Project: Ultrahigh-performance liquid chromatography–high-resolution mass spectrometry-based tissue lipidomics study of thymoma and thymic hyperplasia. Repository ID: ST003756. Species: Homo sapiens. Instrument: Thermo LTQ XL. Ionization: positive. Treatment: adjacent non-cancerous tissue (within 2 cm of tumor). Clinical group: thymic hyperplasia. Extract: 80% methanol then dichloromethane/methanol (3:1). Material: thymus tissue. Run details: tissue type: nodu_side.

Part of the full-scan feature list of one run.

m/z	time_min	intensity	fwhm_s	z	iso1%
102.127	0.07	5.4e5	5	-	-
102.127	0.16	5.9e5	11	-	-
132.102	0.23	1.3e5	5	-	-
118.086	0.23	1.2e5	5	-	-
102.127	0.30	6.1e5	8	-	-
102.127	0.34	6.0e5	13	-	-
118.086	0.39	1.3e5	6	-	-
338.342	0.42	1.4e5	13	1	15
384.348	0.44	2.6e6	12	1	25
132.102	0.44	2.0e5	16	-	-
121.122	0.44	1.5e5	8	-	-
406.330	0.46	9.6e5	4	1	18
116.070	0.46	1.8e5	4	1	10
137.046	0.46	1.4e5	4	-	-
104.107	0.47	1.7e7	3	1	0
162.113	0.49	2.5e6	3	1	4
118.086	0.49	2.1e6	5	1	3
204.123	0.49	1.9e6	4	1	5
132.077	0.49	1.7e6	4	1	2
144.102	0.49	7.8e5	6	1	2
114.066	0.49	5.6e5	5	-	-
150.112	0.49	3.6e5	4	-	-
174.149	0.49	3.5e5	6	-	-
166.086	0.49	3.4e5	4	-	-
358.201	0.49	2.2e5	6	1	13
104.107	0.50	3.4e7	4	1	0
349.184	0.50	6.6e5	4	1	7
137.046	0.50	6.5e5	7	-	-
393.209	0.50	3.5e5	4	1	8
344.228	0.50	2.6e5	6	1	8
300.202	0.50	2.0e5	6	1	10
138.906	0.50	1.9e5	4	-	-
388.254	0.50	1.7e5	6	1	11
126.022	0.50	1.4e5	6	-	-
336.185	0.52	1.2e7	9	1	18
305.158	0.52	8.7e5	5	1	6
140.068	0.52	8.1e5	4	-	-
261.131	0.52	5.2e5	5	1	3
159.028	0.52	5.1e5	5	-	-
136.048	0.52	4.5e5	4	-	-
148.935	0.52	2.5e5	5	-	-
172.094	0.52	2.2e5	4	-	-
121.974	0.52	2.1e5	6	-	-
137.071	0.52	1.7e5	5	-	-
217.105	0.52	1.3e5	4	-	-
152.022	0.52	1.3e5	3	-	-
154.059	0.52	1.2e5	5	-	-
104.107	0.53	3.3e7	6	1	5
308.153	0.53	2.0e6	8	1	10
292.158	0.53	1.3e6	8	1	10
158.964	0.53	8.8e5	5	-	-
116.070	0.53	6.7e5	8	-	-
275.212	0.53	5.6e5	6	1	7
216.923	0.53	4.5e5	4	-	-
226.952	0.53	3.9e5	5	-	-
156.042	0.53	3.6e5	4	-	-
365.157	0.53	3.5e5	5	1	9
409.183	0.53	2.3e5	5	-	-
321.131	0.53	2.2e5	5	1	7
147.076	0.53	1.8e5	6	-	-
175.002	0.53	1.8e5	4	-	-
453.208	0.53	1.2e5	6	1	17
132.102	0.55	2.1e6	6	1	3
162.113	0.55	1.4e6	4	-	-
218.212	0.55	8.1e5	6	1	6
166.086	0.55	7.1e5	4	1	3
490.279	0.55	3.6e5	4	1	17
106.950	0.55	3.0e5	4	-	-
262.238	0.55	2.1e5	6	1	9
150.058	0.55	1.3e5	7	-	-
123.055	0.55	1.2e5	6	-	-
425.137	0.56	4.0e6	5	1	17
118.086	0.56	1.6e6	5	-	-
409.163	0.56	8.9e5	4	1	9
811.308	0.56	1.5e5	4	1	47
839.342	0.58	1.0e6	5	1	33
246.243	0.58	9.8e5	6	1	5
290.269	0.58	3.0e5	7	1	8
453.168	0.59	6.6e6	8	1	23
404.208	0.59	3.3e6	7	1	17
518.312	0.59	1.9e6	5	1	20
437.194	0.59	1.9e6	7	1	14
387.180	0.59	3.6e5	6	1	11
867.374	0.60	1.4e6	7	1	33
340.282	0.60	5.9e5	6	1	9
750.388	0.60	5.4e5	6	1	26
296.256	0.60	3.9e5	5	-	-
384.308	0.60	3.6e5	4	1	8
722.354	0.60	1.6e5	6	1	36
362.327	0.62	2.0e6	7	1	14
710.460	0.62	5.4e5	6	1	26
432.239	0.63	1.3e7	9	1	25
318.301	0.63	1.2e7	8	1	20
104.107	0.63	3.7e6	4	-	-
415.212	0.63	2.5e6	8	1	15
274.275	0.65	5.7e7	9	1	18
460.269	0.65	1.1e6	9	-	-
688.479	0.65	8.0e5	5	1	28
272.260	0.65	1.2e5	3	-	-
230.248	0.66	1.2e6	9	1	9
304.300	0.66	7.1e5	6	1	11
397.270	0.68	5.8e5	6	1	10
288.290	0.68	2.4e5	7	1	9
186.222	0.68	2.3e5	7	-	-
316.285	0.68	1.7e5	7	-	-
286.310	0.68	1.6e5	6	1	12
461.271	0.69	1.3e5	10	-	-
324.275	0.71	4.7e5	7	1	11
346.332	0.72	1.7e6	6	1	13
272.260	0.72	8.7e5	6	1	8
280.248	0.72	4.6e5	6	1	10
390.357	0.72	1.7e5	6	1	13
302.306	0.74	4.6e6	7	1	18
616.177	0.74	7.2e5	5	1	22
280.264	0.75	3.0e5	8	1	13
898.609	0.75	2.8e5	5	1	39
480.334	0.75	1.5e5	6	2	42
620.435	0.75	1.4e5	6	1	27
296.259	0.77	8.2e5	7	1	16
488.358	0.77	7.1e5	6	1	16
279.159	0.77	5.4e5	6	1	9
854.584	0.77	5.3e5	6	1	32
532.384	0.77	4.0e5	5	1	16
576.410	0.77	2.1e5	6	1	21
766.534	0.78	2.0e6	6	1	28
400.306	0.78	1.5e6	6	1	18
810.560	0.78	1.2e6	5	1	24
444.332	0.78	1.2e6	5	1	16
678.213	0.78	1.4e5	11	1	30
743.433	0.78	1.4e5	5	1	36
458.321	0.78	1.2e5	4	2	31
678.481	0.80	2.8e6	6	1	35
722.507	0.80	2.5e6	6	1	32
356.280	0.80	9.1e5	6	1	13
655.381	0.80	1.6e5	5	1	23
699.407	0.80	1.6e5	5	1	40
634.454	0.81	3.0e6	6	1	31
590.427	0.81	2.7e6	6	1	28
611.355	0.81	1.2e5	5	1	32
546.401	0.83	2.1e6	6	1	30
308.280	0.83	1.2e6	6	1	14
398.233	0.83	1.2e6	5	1	18
298.275	0.83	5.9e5	8	1	12
112.087	0.83	2.8e5	23	-	-
291.253	0.83	1.7e5	5	1	9
343.332	0.83	1.6e5	7	1	15
330.337	0.84	2.9e6	6	1	19
502.374	0.84	1.4e6	5	1	20
520.340	0.84	8.7e5	5	1	16
374.363	0.84	8.5e5	5	1	17
300.290	0.84	6.3e5	6	1	13
298.347	0.84	2.8e5	5	1	11
458.348	0.86	8.4e5	5	1	17
400.379	0.86	4.6e5	5	1	14
414.322	0.86	3.0e5	7	1	14
548.300	0.86	2.1e5	5	1	23
356.353	0.87	1.7e6	6	1	19
550.446	0.87	2.0e5	5	1	25
502.316	0.87	1.7e5	5	1	25
429.405	0.90	4.8e5	8	1	15
422.303	0.90	1.3e5	16	-	-
496.340	0.92	3.2e6	6	1	25
352.321	0.92	4.0e5	7	1	14
278.248	0.92	1.5e5	6	1	12
242.285	0.92	1.2e5	7	1	10
384.348	0.93	2.2e6	38	1	24
522.356	0.93	6.3e5	6	1	18
380.337	0.93	1.3e5	6	1	13
102.127	0.95	4.4e5	11	-	-
336.311	0.95	3.6e5	6	1	10
121.122	0.95	2.0e5	41	-	-
454.293	0.96	3.0e5	6	1	10
480.308	0.96	1.5e5	6	1	14
326.379	0.98	1.0e6	6	1	22
402.394	0.98	2.3e5	6	1	12
406.330	0.99	7.1e5	29	1	16
559.520	1.01	2.5e6	7	1	41
358.368	1.01	1.7e6	7	1	22
280.264	1.02	4.0e6	8	1	20
297.291	1.02	6.3e5	7	1	16
302.246	1.02	2.9e5	7	1	12
526.313	1.02	1.3e5	6	1	14
438.298	1.04	6.1e5	7	1	13
354.337	1.05	2.4e5	7	1	14
270.316	1.10	2.7e5	7	1	15
535.520	1.10	2.5e5	3	1	21
511.520	1.10	1.3e5	3	1	19
561.537	1.12	7.4e5	5	1	30
256.264	1.12	6.9e5	7	1	13
537.536	1.13	1.1e6	6	1	33
568.427	1.13	1.6e5	7	1	26
524.372	1.15	1.8e6	8	1	26
619.613	1.16	1.7e5	12	1	28
563.552	1.18	1.3e7	10	1	41
282.280	1.18	9.7e6	12	1	20
105.042	1.18	1.7e5	10	-	-
647.503	1.18	1.3e5	9	1	33
623.529	1.18	1.3e5	8	1	28
299.306	1.19	1.4e6	11	1	18
304.261	1.19	1.2e6	8	1	18
585.533	1.19	4.8e5	8	1	25
189.102	1.19	2.3e5	18	1	7
723.159	1.19	1.3e5	6	2	78
482.324	1.21	1.3e6	10	1	18
102.127	1.32	2.6e5	3	-	-
558.437	1.35	1.2e6	8	1	38
466.329	1.36	4.5e5	8	1	16
132.102	1.48	1.6e5	12	-	-
102.127	1.49	4.4e5	12	1	6
102.127	1.51	4.4e5	12	1	6
429.405	1.51	2.0e5	12	1	16
118.086	1.53	1.3e5	17	-	-
565.567	1.58	2.8e5	7	1	29
567.583	1.60	6.3e5	6	1	33
284.295	1.61	8.1e5	10	1	19
593.598	1.63	1.4e6	7	1	42
619.615	1.65	1.8e6	8	1	44
310.311	1.65	1.7e6	15	1	22
327.337	1.65	2.7e5	15	1	14
132.102	1.65	1.6e5	5	-	-
591.583	1.66	3.4e5	16	1	30
121.122	1.66	1.2e5	24	-	-
391.285	1.68	4.9e5	11	1	19
371.316	1.78	1.7e5	7	1	15
102.127	1.84	4.1e5	5	-	-
102.127	1.93	4.7e5	4	-	-
102.127	1.96	5.1e5	6	-	-
118.086	1.98	1.2e5	13	-	-
102.127	2.03	4.8e5	4	-	-
102.127	2.05	5.1e5	5	-	-
167.013	2.07	1.5e5	75	-	-
132.102	2.07	1.4e5	15	-	-
186.044	2.07	1.2e5	56	-	-
118.086	2.09	1.3e5	8	-	-
118.086	2.23	1.3e5	7	-	-
132.102	2.25	1.4e5	4	-	-
102.127	2.28	5.4e5	5	-	-
132.102	2.32	1.4e5	14	-	-
118.086	2.32	1.3e5	7	-	-
102.127	2.33	5.4e5	5	-	-
102.127	2.37	5.3e5	5	-	-
118.086	2.46	1.3e5	9	-	-
102.127	2.48	5.7e5	20	-	-
675.678	2.63	1.6e6	8	1	49
338.342	2.63	1.1e6	9	1	23
649.662	2.63	3.0e5	8	1	34
355.369	2.63	1.3e5	8	1	16
132.102	2.69	1.4e5	9	-	-
102.127	2.70	4.6e5	4	-	-
102.127	2.79	5.1e5	7	-	-
550.393	2.86	2.3e5	9	1	24
118.086	2.89	1.2e5	5	-	-
102.127	2.91	5.0e5	8	-	-
167.013	2.97	1.4e5	31	-	-
102.127	2.98	5.5e5	6	-	-
118.086	2.98	1.3e5	5	-	-
102.127	3.00	5.3e5	8	-	-
102.127	3.05	4.9e5	5	-	-
132.102	3.12	1.3e5	13	-	-
102.127	3.19	5.6e5	12	-	-
167.013	3.19	1.3e5	27	-	-
118.086	3.19	1.2e5	15	-	-
132.102	3.30	1.2e5	8	-	-
102.127	3.32	5.6e5	8	-	-
102.127	3.41	5.6e5	5	-	-
102.127	3.44	5.7e5	10	-	-
102.127	3.60	5.6e5	4	-	-
118.086	3.62	1.3e5	11	-	-
670.468	3.67	1.6e5	8	1	30
698.499	3.67	1.4e5	7	1	28
102.127	3.69	6.0e5	17	-	-
118.086	3.78	1.3e5	18	-	-
429.375	3.86	7.3e5	8	1	31
102.127	3.88	5.2e5	4	-	-
431.353	3.95	7.8e5	9	1	28
476.410	3.95	5.7e5	8	1	29
132.102	3.98	1.3e5	7	-	-
102.127	4.02	5.8e5	5	-	-
132.102	4.12	1.3e5	24	-	-
121.122	4.15	1.3e5	13	-	-
512.504	4.17	1.7e6	10	1	36
102.127	4.17	5.8e5	4	-	-
788.545	4.19	1.3e5	16	1	33
118.086	4.19	1.2e5	15	-	-
102.127	4.26	6.0e5	9	-	-
429.406	4.34	1.2e6	127	1	26
102.127	4.34	6.1e5	13	-	-
804.556	4.34	4.1e5	12	1	36
118.086	4.39	1.3e5	11	1	4
121.122	4.42	1.6e5	9	-	-
385.351	4.46	6.6e5	137	-	-
429.374	4.46	2.0e5	14	1	17
102.127	4.53	5.4e5	5	-	-
118.086	4.59	1.3e5	17	-	-
675.546	4.64	4.2e6	10	1	42
121.122	4.64	1.8e5	16	-	-
678.508	4.71	2.5e5	8	1	25
102.127	4.72	5.3e5	12	-	-
701.562	4.79	5.2e6	11	1	44
132.102	4.79	1.3e5	104	-	-
704.524	4.84	4.0e5	12	1	31
754.540	4.86	8.0e5	11	1	39
830.572	4.90	7.7e5	22	1	44
121.122	4.90	1.8e5	18	-	-
102.127	4.95	5.3e5	9	-	-
102.127	5.02	5.2e5	4	-	-
790.561	5.02	3.4e5	5	1	28
1153.722	5.02	1.6e5	4	1	54
102.127	5.05	7.0e5	6	-	-
730.541	5.08	7.0e6	8	1	45
384.348	5.11	2.6e6	139	-	-
338.342	5.11	3.1e5	11	1	14
189.102	5.13	2.3e5	11	1	7
406.330	5.14	9.4e5	8	1	21
237.092	5.14	2.2e5	16	1	4
369.352	5.14	1.9e5	5	1	16
177.034	5.14	1.4e5	12	-	-
677.560	5.16	2.7e5	12	1	29
422.303	5.16	1.3e5	8	1	14
121.122	5.17	2.3e5	23	-	-
431.352	5.19	1.9e5	7	1	17
828.550	5.19	1.2e5	6	1	40
806.572	5.20	1.5e7	11	1	52
756.557	5.20	9.0e6	43	1	47
416.365	5.20	1.3e5	10	1	20
429.373	5.22	3.3e5	17	1	18
102.127	5.23	6.4e5	5	-	-
832.585	5.25	5.2e5	8	1	37
780.557	5.29	6.4e6	11	1	49
102.127	5.31	7.0e5	9	1	5
876.562	5.32	9.3e5	7	1	41
118.086	5.32	1.5e5	82	1	4
689.561	5.36	4.3e6	9	1	44
902.578	5.40	6.7e5	11	1	40
102.127	5.43	7.0e5	10	-	-
782.595	5.45	1.9e5	14	-	-
782.572	5.48	1.9e7	13	1	49
782.540	5.51	1.2e5	12	1	71
832.587	5.57	1.1e6	13	1	43
764.524	5.57	4.7e5	9	1	30
768.555	5.57	3.7e5	9	1	31
852.559	5.57	1.7e5	12	1	40
540.535	5.61	6.8e5	9	1	29
738.508	5.64	1.2e5	10	1	33
536.165	5.66	2.4e5	7	1	25
429.405	5.68	1.1e6	50	1	24
878.577	5.68	8.0e5	9	1	35
719.571	5.69	3.9e5	10	1	31
760.515	5.77	9.1e5	12	1	36
102.127	5.77	6.0e5	19	-	-
430.380	5.77	2.8e5	8	1	19
445.368	5.78	8.5e5	9	1	29
429.373	5.78	4.6e5	10	-	-
744.557	5.83	1.8e6	11	1	41
790.574	5.83	1.8e5	9	1	42
786.528	5.83	1.8e5	16	1	33
740.525	5.84	8.7e5	11	1	38
808.585	5.86	4.6e6	14	1	44
714.508	5.86	2.4e5	11	1	33
877.563	5.86	1.2e5	19	-	-
806.572	5.87	6.4e6	12	1	51
764.560	5.89	6.2e5	10	1	39
876.561	5.94	3.4e5	19	-	-
1024.678	5.94	1.7e5	9	1	51
770.571	5.95	3.8e5	9	1	31
858.601	5.98	2.4e5	8	1	41
792.591	6.00	2.9e5	7	1	39
102.127	6.03	4.8e5	17	-	-
510.488	6.03	3.8e5	6	1	21
703.547	6.09	2.6e5	13	1	55
725.555	6.09	2.6e5	12	1	32
703.601	6.10	3.1e5	11	1	41
703.578	6.13	4.9e7	14	1	44
706.579	6.13	4.2e5	12	1	8
766.574	6.13	1.9e5	14	1	46
740.558	6.15	2.0e5	12	1	43
703.520	6.16	1.4e5	12	1	46
703.639	6.16	1.3e5	13	1	24
706.540	6.18	7.1e6	13	1	42
703.619	6.21	1.3e5	16	1	45
536.504	6.24	2.8e5	7	1	22
862.623	6.24	1.4e5	9	1	46
748.528	6.25	4.6e5	9	1	33
764.524	6.27	2.5e5	10	1	35
782.536	6.30	3.0e5	13	-	-
732.527	6.30	1.2e5	13	1	44
732.556	6.33	1.6e7	16	1	45
782.572	6.34	5.2e7	12	1	48
729.593	6.34	1.4e6	11	1	37
783.608	6.34	1.6e5	13	1	25
722.513	6.36	4.1e5	10	1	33
782.601	6.37	3.3e5	12	1	32
782.543	6.39	3.0e5	10	1	49
782.612	6.39	2.2e5	11	1	47
808.587	6.45	1.4e7	12	1	52
703.554	6.46	1.6e5	11	-	-
102.127	6.49	2.3e5	20	-	-
808.560	6.49	1.3e5	8	1	46
790.573	6.52	1.9e5	8	1	54
703.555	6.55	1.2e5	4	-	-
